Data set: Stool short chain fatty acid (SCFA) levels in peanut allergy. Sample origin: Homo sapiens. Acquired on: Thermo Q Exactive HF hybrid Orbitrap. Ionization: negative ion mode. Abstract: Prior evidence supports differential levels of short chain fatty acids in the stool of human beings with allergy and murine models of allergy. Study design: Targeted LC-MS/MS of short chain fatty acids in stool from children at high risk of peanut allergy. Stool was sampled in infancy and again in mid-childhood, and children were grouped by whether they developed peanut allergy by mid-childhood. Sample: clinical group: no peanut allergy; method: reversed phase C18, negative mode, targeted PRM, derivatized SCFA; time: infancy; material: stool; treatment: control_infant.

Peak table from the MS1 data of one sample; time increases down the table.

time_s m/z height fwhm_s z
341 164.835 5.8e3 11 -
341 235.990 2.9e4 11 -
341 152.046 1.6e4 1 -
341 433.872 1.4e4 4 -
341 207.984 1.1e4 5 -
341 225.062 8.8e3 43 -
341 210.983 6.3e3 13 -
341 228.909 1.8e4 3 -
341 317.007 1.6e4 21 -
341 166.907 1.1e4 13 -
341 289.012 9.9e3 4 -
341 287.913 7.9e3 5 -
341 294.982 7.1e3 6 -
342 180.923 2.1e4 6 -
342 332.933 9.4e3 12 -
342 291.008 9.3e3 9 -
342 343.002 1.6e4 5 -
342 155.873 1.3e4 14 -
342 194.905 1.1e4 11 -
342 286.996 6.7e3 2 -
343 271.021 1.1e4 3 -
343 193.010 8.0e3 2 -
343 449.048 1.6e4 6 -
343 396.163 1.5e4 4 -
343 185.081 9.7e3 4 -
343 170.870 1.4e4 2 -
343 443.866 1.4e4 11 -
343 340.003 1.2e4 2 -
343 180.812 1.2e4 10 -
343 173.002 1.0e4 5 -
343 181.010 8.5e3 6 -
343 433.133 2.5e4 3 -
343 399.957 1.4e4 4 -
344 300.997 2.3e4 6 -
344 254.990 2.0e4 5 -
344 305.003 1.9e4 3 -
344 249.019 1.4e4 5 -
344 261.069 1.4e4 6 -
344 236.047 1.3e4 1 -
344 181.080 1.3e4 4 -
344 185.006 1.2e4 8 -
344 347.955 9.8e3 3 -
344 328.951 2.8e4 5 -
344 277.094 2.5e4 2 -
344 153.063 1.8e4 5 -
344 333.967 1.8e4 4 -
344 300.902 1.7e4 3 -
344 179.065 1.4e4 4 -
344 252.994 1.3e4 5 -
344 207.877 1.2e4 3 -
344 219.008 1.2e4 6 -
344 150.946 1.1e4 27 -
344 241.066 2.6e4 5 -
344 393.144 2.5e4 4 -
344 389.122 2.1e4 5 -
344 150.019 2.0e4 3 -
344 446.907 1.8e4 6 -
344 262.076 1.7e4 4 -
344 297.978 1.5e4 4 -
344 200.997 1.1e4 3 -
344 375.082 8.6e3 4 -
344 292.025 2.7e4 5 -
344 300.977 2.7e4 3 -
344 284.089 2.4e4 5 -
344 294.970 2.3e4 7 -
344 187.006 1.8e4 8 -
344 162.998 1.5e4 69 -
344 176.046 1.5e4 5 -
344 371.983 1.3e4 3 -
345 235.862 2.9e4 11 -
345 190.947 2.5e4 8 -
345 285.092 2.1e4 6 -
345 236.999 2.0e4 8 -
345 267.010 2.0e4 77 -
345 200.165 1.6e4 1 -
345 427.096 1.5e4 3 -
345 297.001 1.4e4 4 -
345 178.062 1.4e4 2 -
345 477.974 1.4e4 2 -
345 171.066 1.3e4 2 -
345 159.065 1.2e4 8 -
345 355.863 1.1e4 2 -
345 292.034 3.0e4 4 -
345 288.973 2.1e4 6 -
345 236.759 1.9e4 6 -
345 231.031 1.8e4 6 -
345 193.049 1.5e4 5 -
345 305.994 1.5e4 4 -
345 197.812 1.4e4 3 -
345 425.099 3.0e4 4 -
345 403.879 1.9e4 5 -
345 452.067 1.8e4 5 -
345 426.102 1.6e4 5 -
345 444.034 1.4e4 5 -
345 410.990 1.4e4 5 -
345 273.092 1.2e4 2 -
345 221.903 1.1e4 24 -
346 176.817 2.8e4 11 -
346 271.013 2.6e4 2 -
346 330.095 2.1e4 3 -
346 200.165 2.0e4 2 -
346 216.013 1.7e4 8 -
346 264.935 1.5e4 3 -
346 302.975 9.9e3 3 -
346 291.956 2.8e4 6 -
346 293.954 2.5e4 4 -
346 203.327 2.2e4 4 -
346 239.015 1.7e4 6 -
346 207.983 1.3e4 3 -
346 330.900 1.2e4 3 -
346 307.856 1.5e4 5 -
346 234.934 1.5e4 11 -
346 187.941 1.4e4 16 -
346 207.877 1.2e4 3 -
346 336.859 1.0e4 2 -
346 174.998 9.5e3 3 -
347 201.932 1.4e4 13 -
347 179.841 1.1e4 5 -
347 294.943 2.8e4 6 -
347 424.819 1.3e4 34 -
347 249.964 1.2e4 6 -
347 320.891 1.1e4 47 -
347 230.909 1.0e4 29 -
347 150.998 9.6e3 5 -
347 209.920 1.4e4 2 -
347 164.897 1.3e4 31 -
347 219.931 9.3e3 6 -
347 244.133 9.1e3 2 -
347 191.108 8.8e3 2 -
347 353.857 8.7e3 8 -
347 171.831 2.6e4 2 -
347 234.912 1.7e4 3 -
347 192.890 1.5e4 56 -
347 304.918 1.4e4 1 -
347 259.856 1.3e4 25 -
347 234.158 1.3e4 3 -
347 172.929 1.0e4 27 -
347 212.911 9.5e3 4 -
347 170.985 9.4e3 9 -
347 170.870 8.5e3 12 -
347 155.032 7.4e3 3 -
348 226.927 9.8e3 48 -
348 188.224 7.2e3 2 -
348 168.991 6.6e3 12 -
348 164.729 6.4e3 3 -
348 246.075 1.4e4 3 -
348 251.822 1.1e4 20 -
348 185.006 1.1e4 11 -
348 174.914 1.0e4 11 -
348 159.938 9.5e3 11 -
348 161.849 9.3e3 10 -
348 235.850 9.1e3 12 -
348 239.979 7.9e3 2 -
348 352.872 1.7e4 42 -
348 333.898 8.8e3 34 -
348 222.911 8.1e3 21 -
348 169.049 7.0e3 9 -
348 180.041 6.8e3 5 -
348 253.011 6.5e3 2 -
348 273.923 6.4e3 7 -
348 231.871 6.0e3 2 -
349 225.915 1.8e4 50 -
349 235.992 1.1e4 1 -
349 196.894 8.8e3 7 -
349 216.869 7.9e3 9 -
349 420.860 7.8e3 2 -
349 214.048 6.2e3 13 -
349 171.019 6.1e3 3 -
349 191.930 6.0e3 2 -
349 237.933 5.8e3 2 -
349 182.988 8.1e3 11 -
349 321.912 8.0e3 22 -
349 379.821 7.0e3 38 -
349 240.911 6.9e3 6 -
349 206.843 6.2e3 9 -
349 288.937 8.3e3 33 -
349 184.897 7.8e3 3 -
349 185.027 7.5e3 3 -
349 159.886 7.1e3 5 -
349 218.982 6.4e3 8 -
349 222.899 6.0e3 10 -
349 237.907 5.8e3 19 -
349 194.010 2.2e4 2 -
349 321.904 1.2e4 27 -
349 283.954 9.6e3 20 -
349 378.779 7.2e3 24 -
349 174.929 5.9e3 3 -
350 186.929 1.1e4 58 -
350 207.051 8.1e3 48 -
350 173.944 7.0e3 1 -
350 250.047 1.3e4 3 -
350 208.837 9.7e3 42 -
350 225.107 8.9e3 32 -
350 282.073 8.5e3 4 -
350 218.854 7.3e3 11 -
350 290.854 6.8e3 3 -
350 248.900 6.6e3 2 -
350 213.887 6.4e3 2 -
350 213.873 1.5e4 35 -
350 215.887 8.9e3 28 -
350 369.906 7.0e3 20 -
350 287.089 6.2e3 7 -
350 195.924 6.1e3 2 -
350 291.865 1.1e4 31 -
350 269.845 7.2e3 51 -
350 216.993 6.5e3 3 -
350 255.858 6.5e3 20 -
351 272.921 6.8e3 20 -
351 317.945 6.6e3 41 -
351 186.914 7.0e3 5 -
351 294.074 5.7e3 3 -
352 325.863 1.4e4 69 -
352 154.990 7.5e3 12 -
352 185.081 7.2e3 9 -
352 166.943 5.9e3 3 -
352 351.095 1.0e4 2 -
352 185.027 6.3e3 2 -
353 186.934 5.9e3 7 -
353 264.859 5.7e3 6 -
353 412.127 6.9e3 2 -
353 377.844 6.7e3 9 -
353 210.983 6.0e3 37 -
353 252.099 1.1e4 4 -
353 218.963 9.2e3 36 -
353 337.889 7.1e3 21 -
353 251.864 2.0e4 30 -
353 309.880 1.0e4 14 -
354 227.913 6.6e3 7 -
354 235.020 5.8e3 7 -
354 242.875 6.5e3 3 -
354 231.029 5.7e3 7 -
354 433.872 1.0e4 50 -
354 158.081 7.6e3 35 -
354 211.003 6.8e3 43 -
354 182.896 6.7e3 2 -
354 187.894 5.9e3 5 -
354 308.998 1.4e4 3 -
354 346.116 9.6e3 5 -
354 201.802 9.1e3 32 -
354 276.992 8.8e3 11 -
354 355.862 8.8e3 51 -
354 223.848 6.2e3 4 -
354 283.021 6.0e3 7 -
355 189.870 1.4e4 34 -
355 172.830 1.3e4 62 -
355 266.042 1.3e4 6 -
355 312.048 9.7e3 7 -
355 259.816 2.1e4 52 -
355 168.836 1.8e4 62 -
355 436.077 1.5e4 3 -
355 165.055 6.6e3 10 -
355 283.929 5.9e3 5 -
355 354.058 2.7e4 3 -
355 468.088 1.7e4 3 -
355 376.040 1.0e4 3 -
355 166.943 5.8e3 6 -
356 221.842 8.1e3 61 -
356 253.827 6.5e3 5 -
356 212.998 6.5e3 32 -
356 196.941 6.0e3 43 -
356 237.897 5.9e3 4 -
357 235.990 2.6e4 10 -
357 207.984 1.0e4 10 -
357 179.034 6.2e3 26 -
357 253.861 1.7e4 34 -
357 249.035 1.1e4 6 -
357 327.051 1.1e4 3 -
357 250.047 1.4e4 3 -
357 325.901 1.1e4 13 -
357 177.865 9.0e3 17 -
357 229.937 6.6e3 60 -
357 273.924 5.8e3 2 -
357 354.069 1.3e4 3 -
358 200.997 2.4e4 4 -
358 341.089 1.0e4 3 -
358 302.899 9.8e3 65 -
358 318.875 7.0e3 10 -
358 358.820 5.6e3 13 -
358 177.844 1.1e4 36 -
359 155.865 1.3e4 35 -
359 191.019 8.1e3 11 -
359 269.926 7.8e3 19 -
359 263.856 6.1e3 9 -
359 235.993 1.0e4 3 -
359 240.911 5.7e3 8 -
359 369.861 5.7e3 4 -
359 293.126 2.6e4 3 -
359 211.830 1.2e4 31 -
359 256.890 9.0e3 5 -
359 180.812 6.7e3 5 -
359 329.103 6.1e3 2 -
360 458.109 7.6e3 2 -
360 159.886 6.5e3 8 -
360 363.029 6.2e3 2 -
360 161.902 6.2e3 19 -
360 186.914 6.0e3 22 -
360 345.865 5.9e3 7 -
360 457.023 7.5e3 3 -
360 194.855 7.1e3 44 -
360 464.096 6.9e3 2 -
360 459.020 6.4e3 3 -
360 217.884 6.1e3 14 -
360 163.039 5.9e3 3 -
360 361.129 3.0e4 3 -
360 234.762 2.7e4 4 -
360 478.068 2.0e4 3 -
360 474.125 1.5e4 3 -
360 496.107 1.4e4 3 -
360 219.845 1.3e4 52 -
360 221.921 1.3e4 3 -
360 458.099 1.1e4 3 -
360 180.041 1.1e4 2 -
360 254.892 1.0e4 5 -
360 235.850 8.6e3 16 -
360 418.091 6.8e3 2 -
360 184.897 6.4e3 15 -
360 248.999 6.3e3 9 -
361 236.759 8.2e3 4 -
361 265.887 7.9e3 32 -
361 372.903 6.5e3 20 -
361 277.094 7.4e3 5 -
361 363.870 6.6e3 31 -
361 195.907 5.7e3 7 -
361 420.860 6.6e3 23 -
362 174.997 8.2e3 13 -
362 353.857 7.5e3 16 -
362 176.951 1.0e4 108 -
362 197.940 7.1e3 20 -
362 168.980 6.0e3 19 -
362 216.872 6.7e3 25 -
362 195.924 6.3e3 21 -
362 225.062 6.1e3 5 -
362 237.897 5.7e3 8 -
363 310.032 9.9e3 3 -
363 222.899 6.3e3 39 -
363 287.089 5.8e3 6 -
364 150.934 6.3e3 15 -
364 240.994 1.0e4 4 -
364 174.997 8.9e3 9 -
364 359.872 6.3e3 8 -
364 307.105 7.8e3 3 -
364 406.137 7.6e3 3 -
364 261.135 1.1e4 25 -
364 314.082 6.6e3 2 -
365 236.878 5.6e3 10 -
366 267.887 6.5e3 9 -
366 370.887 5.8e3 11 -
366 235.992 1.9e4 3 -
366 153.996 7.4e3 3 -
366 374.147 9.4e3 3 -
366 231.029 6.0e3 3 -
366 168.991 5.7e3 15 -
366 186.982 7.8e3 54 -
367 323.100 9.2e3 3 -
367 236.003 7.5e3 2 -
367 353.147 2.4e4 3 -
367 384.069 1.2e4 3 -
367 291.074 7.4e3 2 -
367 242.875 5.9e3 2 -
368 263.150 1.4e4 43 -
368 169.049 5.8e3 5 -
368 314.851 1.1e4 24 -
368 166.943 6.5e3 14 -
369 319.888 5.8e3 10 -
369 235.989 2.2e4 5 -
369 369.071 1.1e4 3 -
369 248.031 8.9e3 4 -
369 207.984 8.0e3 7 -
369 467.999 8.8e3 4 -
369 426.033 8.4e3 3 -
369 238.995 7.3e3 9 -
369 341.004 6.8e3 2 -
369 377.111 6.6e3 2 -
369 321.114 2.5e4 3 -
370 264.063 1.4e4 3 -
370 419.013 1.1e4 2 -
370 421.011 7.7e3 2 -
370 183.007 7.0e3 1 -
370 196.894 6.3e3 7 -
370 240.903 6.4e3 13 -
370 410.813 6.0e3 35 -
370 185.027 5.9e3 2 -
370 169.050 5.8e3 3 -
370 345.865 5.6e3 14 -
370 168.980 7.0e3 36 -
370 344.110 6.5e3 2 -
370 327.860 6.1e3 25 -
370 259.036 5.9e3 4 -
370 202.918 5.8e3 14 -
370 161.002 5.7e3 32 -
370 369.861 5.7e3 7 -
370 235.861 2.5e4 16 -
370 236.759 7.8e3 8 -
371 171.066 1.3e4 56 -
371 265.951 9.9e3 51 -
371 241.102 9.1e3 2 -
371 377.844 6.5e3 15 -
371 292.909 5.7e3 9 -
371 320.064 9.0e3 3 -
371 290.991 5.7e3 9 -
